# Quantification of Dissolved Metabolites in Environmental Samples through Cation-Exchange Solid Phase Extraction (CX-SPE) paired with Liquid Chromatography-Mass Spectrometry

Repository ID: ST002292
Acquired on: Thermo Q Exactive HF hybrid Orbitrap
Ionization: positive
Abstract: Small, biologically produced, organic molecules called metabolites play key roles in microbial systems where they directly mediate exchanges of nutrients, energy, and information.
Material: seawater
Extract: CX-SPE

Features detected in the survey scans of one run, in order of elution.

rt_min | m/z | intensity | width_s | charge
2.29 | 315.191 | 4.7e4 | 8 | -
2.29 | 299.161 | 4.5e4 | 8 | -
2.29 | 135.081 | 4.1e4 | 4 | -
2.29 | 178.058 | 3.7e4 | 30 | -
2.31 | 233.186 | 8.8e4 | 4 | -
2.31 | 124.112 | 8.0e4 | 8 | -
2.31 | 198.124 | 6.8e4 | 26 | -
2.31 | 506.206 | 4.9e4 | 15 | -
2.31 | 438.180 | 3.9e4 | 27 | -
2.31 | 113.060 | 2.9e4 | 51 | -
2.32 | 257.153 | 1.2e5 | 47 | -
2.32 | 615.262 | 5.8e4 | 54 | -
2.32 | 256.059 | 5.1e4 | 46 | -
2.32 | 125.096 | 4.6e4 | 6 | -
2.32 | 382.201 | 3.9e4 | 12 | -
2.32 | 315.158 | 3.0e4 | 15 | -
2.32 | 179.064 | 2.4e4 | 12 | -
2.32 | 439.211 | 2.4e4 | 9 | -
2.34 | 422.185 | 1.1e5 | 22 | -
2.34 | 336.148 | 9.2e4 | 17 | -
2.34 | 193.096 | 6.5e4 | 31 | -
2.34 | 505.222 | 6.4e4 | 25 | -
2.34 | 230.248 | 6.2e4 | 29 | -
2.34 | 126.078 | 3.8e4 | 41 | -
2.34 | 524.216 | 2.5e4 | 23 | -
2.34 | 288.144 | 2.1e4 | 25 | -
2.36 | 656.254 | 1.2e5 | 27 | -
2.36 | 113.091 | 1.0e5 | 42 | -
2.36 | 272.144 | 6.9e4 | 30 | -
2.36 | 280.121 | 4.4e4 | 57 | -
2.36 | 613.246 | 4.0e4 | 23 | -
2.36 | 148.112 | 3.1e4 | 136 | -
2.36 | 407.051 | 2.9e4 | 15 | -
2.36 | 196.170 | 2.6e4 | 15 | -
2.37 | 166.975 | 6.4e4 | 40 | -
2.37 | 119.061 | 4.4e4 | 12 | -
2.37 | 550.710 | 4.3e4 | 9 | -
2.37 | 302.139 | 3.4e4 | 15 | -
2.37 | 139.098 | 2.5e4 | 7 | -
2.37 | 297.049 | 2.2e4 | 23 | -
2.39 | 89.108 | 6.1e4 | 48 | -
2.39 | 153.077 | 2.7e4 | 19 | -
2.39 | 105.074 | 2.6e4 | 26 | -
2.39 | 130.065 | 2.2e4 | 6 | -
2.40 | 150.113 | 2.9e4 | 31 | -
2.40 | 96.058 | 2.8e4 | 33 | -
2.42 | 155.087 | 2.6e4 | 153 | -
2.42 | 453.190 | 2.2e4 | 14 | -
2.44 | 339.621 | 1.0e5 | 31 | -
2.44 | 578.275 | 8.0e4 | 22 | -
2.44 | 445.667 | 4.5e4 | 26 | -
2.44 | 467.147 | 3.3e4 | 28 | -
2.44 | 422.203 | 2.3e4 | 25 | -
2.44 | 115.095 | 2.1e4 | 9 | -
2.44 | 94.053 | 1.7e4 | 7 | -
2.45 | 503.124 | 6.3e4 | 30 | -
2.45 | 315.301 | 4.3e4 | 23 | -
2.45 | 474.145 | 3.7e4 | 25 | -
2.45 | 258.170 | 2.9e4 | 34 | -
2.45 | 141.114 | 2.4e4 | 33 | -
2.45 | 189.066 | 2.2e4 | 8 | -
2.47 | 212.033 | 1.2e5 | 35 | -
2.47 | 73.066 | 3.6e4 | 30 | -
2.47 | 227.319 | 2.4e4 | 7 | -
2.47 | 222.149 | 1.9e4 | 6 | -
2.48 | 217.107 | 2.2e4 | 9 | -
2.48 | 187.050 | 2.1e4 | 22 | -
2.48 | 313.144 | 2.0e4 | 6 | -
2.48 | 121.076 | 2.0e4 | 21 | -
2.50 | 91.095 | 3.5e4 | 55 | -
2.51 | 105.045 | 1.1e5 | 38 | -
2.51 | 461.139 | 4.8e4 | 25 | -
2.51 | 294.033 | 3.8e4 | 29 | -
2.51 | 286.118 | 3.3e4 | 16 | -
2.51 | 246.134 | 2.3e4 | 25 | -
2.51 | 216.067 | 1.7e4 | 6 | -
2.53 | 188.071 | 2.6e4 | 40 | -
2.53 | 156.139 | 1.9e4 | 26 | -
2.53 | 368.601 | 1.8e4 | 7 | -
2.54 | 298.176 | 3.0e4 | 206 | -
2.54 | 224.100 | 2.5e4 | 14 | -
2.54 | 135.102 | 2.4e4 | 31 | -
2.54 | 505.121 | 2.4e4 | 25 | -
2.54 | 178.986 | 1.9e4 | 16 | -
2.54 | 213.976 | 1.9e4 | 5 | -
2.56 | 154.123 | 2.0e4 | 13 | -
2.58 | 345.181 | 2.2e4 | 13 | -
2.59 | 96.056 | 6.5e4 | 17 | -
2.59 | 203.184 | 3.7e4 | 20 | -
2.59 | 179.064 | 2.7e4 | 84 | -
2.59 | 192.175 | 2.2e4 | 10 | -
2.59 | 163.123 | 2.0e4 | 5 | -
2.59 | 240.123 | 1.8e4 | 9 | -
2.61 | 112.062 | 5.2e4 | 13 | -
2.61 | 158.097 | 2.7e4 | 98 | -
2.61 | 273.147 | 1.9e4 | 7 | -
2.61 | 406.204 | 1.8e4 | 7 | -
2.62 | 292.036 | 8.7e4 | 32 | -
2.62 | 131.163 | 3.0e4 | 138 | -
2.62 | 88.051 | 3.0e4 | 202 | -
2.62 | 452.322 | 2.0e4 | 23 | -
2.62 | 105.070 | 1.8e4 | 7 | -
2.64 | 324.077 | 3.7e4 | 102 | -
2.64 | 391.190 | 3.1e4 | 25 | -
2.64 | 124.112 | 2.3e4 | 7 | -
2.64 | 108.045 | 2.1e4 | 22 | -
2.66 | 144.928 | 2.6e4 | 12 | -
2.66 | 134.097 | 2.5e4 | 18 | -
2.66 | 536.166 | 2.5e4 | 52 | -
2.66 | 167.154 | 2.0e4 | 8 | -
2.66 | 150.128 | 2.0e4 | 7 | -
2.66 | 370.186 | 1.7e4 | 6 | -
2.66 | 416.215 | 1.7e4 | 14 | -
2.67 | 105.045 | 9.9e4 | 4 | -
2.67 | 158.081 | 6.1e4 | 31 | -
2.67 | 156.077 | 4.8e4 | 37 | -
2.67 | 122.060 | 3.4e4 | 75 | -
2.67 | 421.233 | 3.1e4 | 32 | -
2.67 | 216.095 | 2.7e4 | 33 | -
2.67 | 680.481 | 2.6e4 | 36 | -
2.67 | 203.139 | 2.2e4 | 18 | -
2.67 | 411.090 | 1.9e4 | 11 | -
2.67 | 207.124 | 1.9e4 | 9 | -
2.69 | 114.067 | 2.4e4 | 69 | -
2.69 | 100.087 | 2.3e4 | 25 | -
2.69 | 229.199 | 2.3e4 | 20 | -
2.69 | 164.136 | 2.0e4 | 12 | -
2.69 | 67.030 | 1.5e4 | 9 | -
2.70 | 222.076 | 2.2e4 | 17 | -
2.70 | 590.064 | 2.2e4 | 20 | -
2.70 | 177.114 | 1.7e4 | 9 | -
2.72 | 105.045 | 1.1e5 | 6 | -
2.72 | 149.060 | 2.2e4 | 13 | -
2.75 | 78.956 | 2.2e4 | 29 | -
2.75 | 245.079 | 2.0e4 | 14 | -
2.76 | 146.060 | 9.8e4 | 21 | -
2.76 | 310.045 | 8.1e4 | 189 | -
2.78 | 123.056 | 6.8e4 | 23 | -
2.78 | 484.058 | 2.5e4 | 23 | -
2.78 | 108.056 | 1.8e4 | 24 | -
2.78 | 319.055 | 1.7e4 | 5 | -
2.80 | 251.223 | 1.7e4 | 7 | -
2.83 | 180.160 | 3.4e4 | 103 | -
2.83 | 114.055 | 2.5e4 | 31 | -
2.83 | 663.454 | 2.3e4 | 24 | -
2.83 | 247.166 | 2.1e4 | 15 | -
2.83 | 91.042 | 2.0e4 | 5 | -
2.84 | 127.087 | 1.0e5 | 50 | -
2.84 | 399.972 | 6.0e4 | 12 | -
2.84 | 394.234 | 4.1e4 | 118 | -
2.84 | 431.385 | 4.0e4 | 51 | -
2.84 | 84.081 | 3.6e4 | 58 | -
2.84 | 384.979 | 3.5e4 | 20 | -
2.84 | 126.055 | 3.4e4 | 29 | -
2.84 | 443.032 | 2.4e4 | 12 | -
2.84 | 178.987 | 2.3e4 | 10 | -
2.84 | 227.310 | 2.1e4 | 17 | -
2.84 | 620.943 | 2.1e4 | 10 | -
2.84 | 226.054 | 1.8e4 | 9 | -
2.86 | 678.998 | 8.1e4 | 11 | -
2.86 | 179.035 | 7.1e4 | 15 | -
2.86 | 341.104 | 6.0e4 | 96 | -
2.86 | 181.034 | 3.5e4 | 26 | -
2.86 | 559.988 | 2.9e4 | 7 | -
2.86 | 244.118 | 2.5e4 | 17 | -
2.86 | 339.265 | 2.3e4 | 26 | -
2.86 | 517.949 | 2.2e4 | 6 | -
2.86 | 115.051 | 2.1e4 | 11 | -
2.86 | 180.113 | 1.7e4 | 19 | -
2.88 | 397.033 | 1.0e5 | 11 | -
2.88 | 372.961 | 5.4e4 | 18 | -
2.88 | 416.021 | 4.7e4 | 11 | -
2.88 | 103.956 | 4.1e4 | 9 | -
2.88 | 254.938 | 2.8e4 | 5 | -
2.88 | 254.160 | 2.5e4 | 23 | -
2.88 | 150.055 | 2.4e4 | 10 | -
2.88 | 355.103 | 2.2e4 | 45 | -
2.88 | 191.018 | 2.1e4 | 13 | -
2.88 | 139.098 | 2.1e4 | 12 | -
2.89 | 252.940 | 1.2e5 | 7 | -
2.89 | 147.055 | 1.0e5 | 31 | -
2.89 | 149.014 | 6.0e4 | 12 | -
2.89 | 500.922 | 5.6e4 | 11 | -
2.89 | 189.020 | 5.5e4 | 10 | -
2.89 | 502.921 | 5.1e4 | 7 | -
2.89 | 284.197 | 4.7e4 | 23 | -
2.89 | 398.994 | 4.5e4 | 15 | -
2.89 | 226.971 | 4.3e4 | 9 | -
2.89 | 209.102 | 4.2e4 | 16 | -
2.89 | 464.993 | 4.0e4 | 16 | -
2.89 | 680.995 | 3.9e4 | 12 | -
2.89 | 237.911 | 3.9e4 | 7 | -
2.89 | 207.926 | 3.6e4 | 8 | -
2.89 | 357.968 | 3.4e4 | 15 | -
2.89 | 101.108 | 3.0e4 | 92 | -
2.89 | 151.012 | 2.9e4 | 9 | -
2.89 | 227.183 | 2.3e4 | 25 | -
2.89 | 185.129 | 2.2e4 | 11 | -
2.89 | 316.176 | 2.1e4 | 8 | -
2.89 | 239.049 | 2.0e4 | 22 | -
